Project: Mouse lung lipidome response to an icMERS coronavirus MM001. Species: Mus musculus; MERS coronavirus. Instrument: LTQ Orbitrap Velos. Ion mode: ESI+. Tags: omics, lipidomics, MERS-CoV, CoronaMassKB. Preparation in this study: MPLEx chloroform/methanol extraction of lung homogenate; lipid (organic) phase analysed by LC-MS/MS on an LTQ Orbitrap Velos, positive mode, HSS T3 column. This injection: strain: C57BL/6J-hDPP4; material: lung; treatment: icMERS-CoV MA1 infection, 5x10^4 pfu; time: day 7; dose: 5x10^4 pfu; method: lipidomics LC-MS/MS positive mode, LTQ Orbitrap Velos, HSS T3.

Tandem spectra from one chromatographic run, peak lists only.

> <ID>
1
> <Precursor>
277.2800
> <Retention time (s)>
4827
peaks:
132.1383   0.43
146.1539   1.00
221.1172   0.04
$$$$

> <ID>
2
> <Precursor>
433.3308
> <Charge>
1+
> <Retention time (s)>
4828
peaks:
98.9842   1.00
123.0415   0.03
149.0231   0.18
154.1205   0.05
208.9527   0.13
210.9497   0.16
211.0924   0.02
212.9456   0.02
433.3333   0.06
$$$$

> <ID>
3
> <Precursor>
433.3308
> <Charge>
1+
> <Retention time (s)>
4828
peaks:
85.0746   0.37
127.0786   0.67
141.1143   0.61
275.2010   0.93
289.1006   1.00
293.2169   0.33
320.9388   0.67
322.9180   0.52
415.3490   0.60
416.3024   0.28
$$$$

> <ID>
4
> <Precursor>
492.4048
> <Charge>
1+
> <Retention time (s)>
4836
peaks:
419.3376   0.08
433.3233   0.40
434.3664   0.16
435.3120   0.28
436.2782   0.08
437.3138   0.07
448.5131   0.15
449.3869   0.08
475.4588   1.00
476.3817   0.39
$$$$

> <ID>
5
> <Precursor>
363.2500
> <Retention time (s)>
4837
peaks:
99.1236   0.59
148.9787   0.23
247.1736   1.00
265.1803   0.26
303.1633   0.20
304.2448   0.09
305.2542   0.11
307.2322   0.29
345.3318   0.56
346.3658   0.22
$$$$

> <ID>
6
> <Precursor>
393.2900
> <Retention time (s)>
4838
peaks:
148.9695   0.47
149.9917   0.42
151.0951   0.26
262.2140   0.14
280.2057   0.40
281.1718   0.61
333.2122   0.28
335.2122   0.26
375.3290   1.00
376.2847   0.39
$$$$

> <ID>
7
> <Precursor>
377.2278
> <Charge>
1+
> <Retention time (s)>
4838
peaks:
109.1013   0.95
123.1169   0.55
149.0237   0.62
159.1171   0.49
246.9118   0.73
279.0565   0.85
327.1984   1.00
335.8316   0.70
345.2088   0.77
359.2229   0.63
$$$$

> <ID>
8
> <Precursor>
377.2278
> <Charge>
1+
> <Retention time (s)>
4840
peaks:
195.0955   0.09
204.9093   0.07
261.2374   0.07
303.2285   0.07
317.1395   0.36
319.1632   0.23
327.2567   0.12
345.2973   0.29
359.2670   1.00
360.2757   0.20
$$$$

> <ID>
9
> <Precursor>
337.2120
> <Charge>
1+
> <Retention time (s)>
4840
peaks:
95.0850   0.75
109.1013   1.00
123.0795   0.68
138.0003   0.87
179.0262   0.68
221.1169   0.57
239.1285   0.63
249.1442   0.84
249.1838   0.82
319.2445   0.55
$$$$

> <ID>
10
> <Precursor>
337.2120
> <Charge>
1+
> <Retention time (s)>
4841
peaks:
179.0558   0.08
237.2581   0.12
249.2731   0.08
277.3061   0.40
279.2214   0.15
291.3448   0.08
293.2926   0.08
301.3240   0.08
319.3283   1.00
320.3193   0.17
$$$$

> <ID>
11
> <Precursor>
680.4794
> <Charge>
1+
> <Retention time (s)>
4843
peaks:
568.5693   0.06
593.5309   0.08
608.2253   0.06
620.6851   0.13
621.5778   0.07
622.6161   0.09
624.5425   0.19
645.6650   0.11
662.5844   1.00
663.7334   0.75
$$$$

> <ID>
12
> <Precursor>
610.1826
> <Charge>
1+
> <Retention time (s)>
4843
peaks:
149.0447   0.16
221.0839   0.29
239.0946   0.13
281.0509   0.14
283.2631   0.09
285.0096   0.27
299.0615   0.20
355.0696   1.00
400.9838   0.11
415.0365   0.09
$$$$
